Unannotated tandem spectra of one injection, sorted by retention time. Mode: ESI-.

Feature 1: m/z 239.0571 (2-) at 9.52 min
137.035 : 100;
152.046 : 65;
196.117 : 35;
151.050 : 8;
122.024 : 6;
221.112 : 5;
71.068 : 5;
178.025 : 4;
107.036 : 4;
150.019 : 4;
164.058 : 3;
106.028 : 3;
192.122 : 2;
146.048 : 2;
122.047 : 2;
166.072 : 2

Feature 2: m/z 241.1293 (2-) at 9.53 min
241.128 : 100;
139.040 : 13;
138.039 : 9;
137.035 : 8;
198.122 : 8;
154.051 : 8;
153.049 : 4;
152.045 : 4;
196.116 : 2;
223.117 : 1;
180.030 : 1;
197.120 : 1;
124.029 : 1;
160.115 : 1;
76.190 : 1;
171.037 : 1;
151.050 : 1;
233.309 : 1

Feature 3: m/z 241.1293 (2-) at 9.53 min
241.128 : 100;
139.040 : 12;
137.035 : 8;
154.050 : 8;
138.039 : 8;
198.123 : 8;
152.045 : 5;
153.049 : 5;
196.116 : 2;
197.119 : 1;
223.118 : 1;
180.029 : 1;
124.029 : 1;
151.051 : 1;
194.128 : 1;
166.063 : 1;
122.024 : 1;
108.040 : 1;
107.037 : 1;
152.024 : 1;
123.027 : 1

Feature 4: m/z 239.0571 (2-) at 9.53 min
137.035 : 100;
152.046 : 62;
196.117 : 39;
151.050 : 8;
122.024 : 6;
221.112 : 5;
71.068 : 5;
107.037 : 4;
146.048 : 4;
164.058 : 4;
178.025 : 4;
106.029 : 3;
192.122 : 2;
122.047 : 2;
150.019 : 2;
92.026 : 2

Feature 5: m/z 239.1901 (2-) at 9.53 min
137.035 : 100;
152.046 : 67;
196.117 : 39;
151.051 : 10;
122.024 : 7;
221.112 : 6;
107.036 : 6;
150.019 : 4;
164.059 : 3;
106.029 : 3;
192.122 : 3;
122.047 : 3;
71.068 : 3;
178.025 : 3;
146.048 : 2;
90.034 : 2;
143.991 : 2;
114.659 : 2;
166.074 : 2

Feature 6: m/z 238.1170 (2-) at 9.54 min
238.117 : 100;
137.035 : 39;
152.046 : 22;
195.110 : 11;
151.050 : 3;
122.024 : 3;
196.116 : 3;
107.037 : 2;
178.024 : 2;
70.062 : 1;
57.079 : 1;
62.718 : 1;
163.199 : 1;
94.801 : 1;
71.674 : 1;
71.670 : 1;
116.762 : 1;
70.124 : 1

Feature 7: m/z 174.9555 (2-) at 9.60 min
146.960 : 100;
118.965 : 20;
174.956 : 11

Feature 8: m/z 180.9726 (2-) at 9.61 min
136.983 : 100;
112.985 : 59;
92.993 : 34;
180.973 : 21;
83.024 : 20;
92.919 : 4;
112.921 : 3;
136.909 : 3;
57.094 : 2;
65.345 : 1;
111.694 : 1;
158.354 : 1;
99.388 : 1;
69.929 : 1;
152.917 : 1;
78.085 : 1;
53.953 : 1;
156.901 : 1;
86.846 : 1;
90.277 : 1

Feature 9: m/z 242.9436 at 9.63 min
174.955 : 100;
146.960 : 65;
118.965 : 5;
144.887 : 1;
56.046 : 1

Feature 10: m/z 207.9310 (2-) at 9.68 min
103.919 : 100;
87.924 : 78;
179.936 : 25;
123.945 : 16;
104.927 : 12;
105.935 : 10;
118.942 : 8;
106.943 : 6;
65.022 : 5;
61.987 : 4;
222.010 : 4;
88.932 : 4;
95.419 : 4;
75.596 : 4;
117.613 : 4;
61.167 : 4

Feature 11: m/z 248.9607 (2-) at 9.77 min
112.985 : 100;
180.972 : 4;
65.346 : 3;
53.710 : 3;
177.401 : 2;
64.950 : 2;
65.266 : 2

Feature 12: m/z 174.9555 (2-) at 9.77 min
146.960 : 100;
118.965 : 21;
174.955 : 11

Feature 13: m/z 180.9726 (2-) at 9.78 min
136.983 : 100;
112.985 : 57;
92.993 : 35;
83.024 : 24;
180.973 : 23;
92.919 : 5;
112.921 : 4;
136.909 : 3;
57.095 : 1;
57.325 : 1;
141.886 : 1;
100.652 : 1;
149.393 : 1;
112.558 : 1

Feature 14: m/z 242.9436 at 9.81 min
174.955 : 100;
146.960 : 71;
118.965 : 5;
160.021 : 1;
217.202 : 1;
111.013 : 1

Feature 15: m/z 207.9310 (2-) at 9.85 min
103.919 : 100;
87.924 : 70;
179.936 : 22;
123.945 : 14;
104.927 : 12;
106.942 : 12;
105.935 : 8;
153.689 : 5;
68.387 : 5;
138.652 : 5;
52.432 : 4;
74.267 : 4;
88.932 : 4;
60.564 : 3

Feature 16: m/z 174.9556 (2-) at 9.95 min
146.960 : 100;
118.965 : 21;
174.956 : 12

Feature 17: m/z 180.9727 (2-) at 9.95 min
136.983 : 100;
112.985 : 57;
92.993 : 34;
83.024 : 22;
180.973 : 21;
92.919 : 4;
112.922 : 3;
136.910 : 3;
57.094 : 3;
57.098 : 1;
52.657 : 1

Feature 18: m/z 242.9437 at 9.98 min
174.955 : 100;
146.960 : 62;
118.965 : 3;
63.948 : 1;
125.048 : 1

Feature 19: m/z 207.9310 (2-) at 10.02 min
103.919 : 100;
87.924 : 71;
179.936 : 26;
123.945 : 14;
105.935 : 12;
104.927 : 10;
88.932 : 6;
118.991 : 5;
61.987 : 5;
145.929 : 5;
106.943 : 5;
75.310 : 5;
118.942 : 5;
177.868 : 4;
90.947 : 4;
98.797 : 4;
80.093 : 4;
50.306 : 4

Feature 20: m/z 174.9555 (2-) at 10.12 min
146.960 : 100;
118.965 : 20;
174.956 : 11

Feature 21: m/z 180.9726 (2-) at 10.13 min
136.983 : 100;
112.985 : 59;
92.993 : 35;
180.973 : 25;
83.024 : 23;
112.921 : 4;
92.919 : 4;
136.909 : 2;
113.166 : 1;
144.402 : 1;
199.709 : 1;
50.663 : 1;
82.415 : 1

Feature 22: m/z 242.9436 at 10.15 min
174.956 : 100;
146.960 : 77;
118.965 : 6;
88.770 : 2;
54.630 : 2;
92.382 : 1;
138.433 : 1;
62.675 : 1;
56.835 : 1

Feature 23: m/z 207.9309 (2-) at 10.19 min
103.919 : 100;
87.924 : 76;
179.935 : 25;
123.945 : 15;
105.935 : 14;
104.927 : 12;
106.943 : 9;
88.932 : 4;
61.156 : 4

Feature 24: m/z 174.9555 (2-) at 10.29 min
146.960 : 100;
118.965 : 22;
174.956 : 10

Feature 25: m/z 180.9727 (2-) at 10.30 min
136.983 : 100;
112.985 : 59;
92.993 : 33;
83.024 : 22;
180.973 : 21;
92.919 : 4;
136.909 : 3;
112.922 : 3;
57.096 : 2;
64.101 : 1;
186.633 : 1;
172.415 : 1;
77.266 : 1

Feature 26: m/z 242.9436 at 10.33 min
174.955 : 100;
146.960 : 69;
118.965 : 4;
203.967 : 1

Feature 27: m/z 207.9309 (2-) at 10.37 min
103.919 : 100;
87.924 : 85;
179.936 : 28;
123.945 : 21;
104.927 : 14;
118.943 : 10;
88.932 : 8;
61.987 : 7;
106.943 : 7;
139.442 : 6;
96.526 : 6;
60.492 : 5;
116.584 : 5;
145.930 : 5;
53.900 : 5;
90.964 : 5;
88.184 : 5;
118.485 : 4;
56.310 : 4

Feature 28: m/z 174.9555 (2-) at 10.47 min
146.960 : 100;
118.965 : 21;
174.956 : 10

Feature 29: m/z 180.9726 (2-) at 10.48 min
136.983 : 100;
112.985 : 58;
92.993 : 33;
180.973 : 25;
83.024 : 22;
92.919 : 5;
136.909 : 3;
112.922 : 3;
92.972 : 1;
57.096 : 1;
98.817 : 1;
71.632 : 1;
124.785 : 1;
145.192 : 1;
166.676 : 1

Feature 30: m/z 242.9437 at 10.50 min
174.956 : 100;
146.960 : 61;
118.965 : 3;
145.098 : 1

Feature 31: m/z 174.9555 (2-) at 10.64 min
146.960 : 100;
118.965 : 19;
174.956 : 9

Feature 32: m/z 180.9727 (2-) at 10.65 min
136.983 : 100;
112.985 : 62;
92.993 : 37;
180.973 : 24;
83.024 : 23;
92.919 : 6;
136.908 : 2;
112.921 : 2;
65.345 : 2;
57.094 : 2;
159.357 : 2;
65.349 : 1;
60.695 : 1;
57.097 : 1;
53.251 : 1;
66.019 : 1;
50.939 : 1;
74.233 : 1

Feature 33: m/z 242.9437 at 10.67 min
174.955 : 100;
146.960 : 71;
118.965 : 6;
54.632 : 2;
100.481 : 1;
69.334 : 1

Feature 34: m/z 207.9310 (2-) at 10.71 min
152.022 : 100;
103.919 : 73;
87.924 : 53;
179.936 : 22;
123.945 : 15;
105.935 : 8;
104.927 : 7;
118.943 : 6;
122.024 : 6;
168.675 : 4;
111.138 : 4;
90.948 : 4;
88.932 : 4;
84.162 : 4;
69.248 : 4;
68.118 : 4;
207.929 : 4;
50.150 : 4;
169.485 : 4;
158.888 : 4;
88.532 : 4;
199.356 : 3

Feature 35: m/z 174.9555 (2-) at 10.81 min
146.960 : 100;
118.965 : 22;
174.956 : 11;
54.632 : 1

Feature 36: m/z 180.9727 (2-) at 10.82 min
136.983 : 100;
112.985 : 60;
92.993 : 34;
180.973 : 25;
83.024 : 19;
92.919 : 4;
136.909 : 2;
112.922 : 2;
57.096 : 1;
75.705 : 1;
65.037 : 1

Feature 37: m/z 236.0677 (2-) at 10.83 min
236.068 : 100;
122.024 : 21;
136.027 : 10;
92.026 : 8;
137.035 : 5;
163.014 : 5;
151.051 : 4;
195.041 : 3;
108.021 : 2;
166.014 : 2;
119.024 : 2;
204.042 : 2;
133.040 : 1;
82.005 : 1;
176.046 : 1;
95.013 : 1;
160.051 : 1;
148.039 : 1;
135.019 : 1

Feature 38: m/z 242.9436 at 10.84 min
174.956 : 100;
146.960 : 59;
118.966 : 4;
159.008 : 2;
113.929 : 1

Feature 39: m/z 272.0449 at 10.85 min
236.067 : 100;
122.023 : 10;
99.137 : 3;
136.027 : 3;
260.922 : 3

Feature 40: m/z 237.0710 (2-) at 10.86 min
237.071 : 100;
123.027 : 12;
122.024 : 10;
137.031 : 5;
136.027 : 3;
164.018 : 2;
92.026 : 2;
93.029 : 2;
138.037 : 2;
152.053 : 2;
109.024 : 2;
205.044 : 1;
163.014 : 1;
175.045 : 1;
87.906 : 1;
196.043 : 1;
220.256 : 1;
52.819 : 1;
82.005 : 1

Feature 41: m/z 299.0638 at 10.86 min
61.987 : 100;
148.032 : 5;
83.492 : 5;
113.238 : 4;
57.701 : 4;
214.649 : 4;
96.566 : 4;
81.640 : 4;
56.973 : 4

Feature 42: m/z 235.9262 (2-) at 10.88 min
122.024 : 100;
103.919 : 67;
87.924 : 43;
136.027 : 41;
92.026 : 34;
146.938 : 29;
163.015 : 23;
102.947 : 21;
137.035 : 14;
151.050 : 14;
88.932 : 14;
145.930 : 13;
195.041 : 12;
190.928 : 9;
106.942 : 9;
108.021 : 8;
101.939 : 7;
133.039 : 7;
164.931 : 6;
160.050 : 5;
92.013 : 5;
258.487 : 5

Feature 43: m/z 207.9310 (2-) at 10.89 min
103.919 : 100;
87.924 : 79;
179.937 : 26;
105.935 : 16;
123.946 : 12;
104.927 : 9;
118.943 : 8;
163.985 : 8;
106.942 : 7;
61.987 : 6;
116.490 : 6;
69.724 : 5;
130.034 : 5;
91.698 : 5;
80.051 : 5;
108.399 : 5

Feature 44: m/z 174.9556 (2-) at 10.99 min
146.960 : 100;
118.965 : 19;
174.956 : 11

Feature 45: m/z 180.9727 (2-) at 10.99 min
136.983 : 100;
112.985 : 61;
92.993 : 38;
180.973 : 24;
83.024 : 21;
92.919 : 4;
136.909 : 3;
112.921 : 3;
57.098 : 2;
57.095 : 2;
102.538 : 2;
115.560 : 2;
197.376 : 1;
66.506 : 1;
95.347 : 1;
65.350 : 1;
88.556 : 1

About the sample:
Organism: Homo sapiens
Instrument: Thermo Q Exactive HF hybrid Orbitrap
Study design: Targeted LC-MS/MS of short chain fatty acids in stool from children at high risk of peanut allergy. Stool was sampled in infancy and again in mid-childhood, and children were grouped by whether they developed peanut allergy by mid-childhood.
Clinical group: no peanut allergy
Method: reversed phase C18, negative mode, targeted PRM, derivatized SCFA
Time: infancy
Material: stool
Run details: treatment: control_infant
Dataset: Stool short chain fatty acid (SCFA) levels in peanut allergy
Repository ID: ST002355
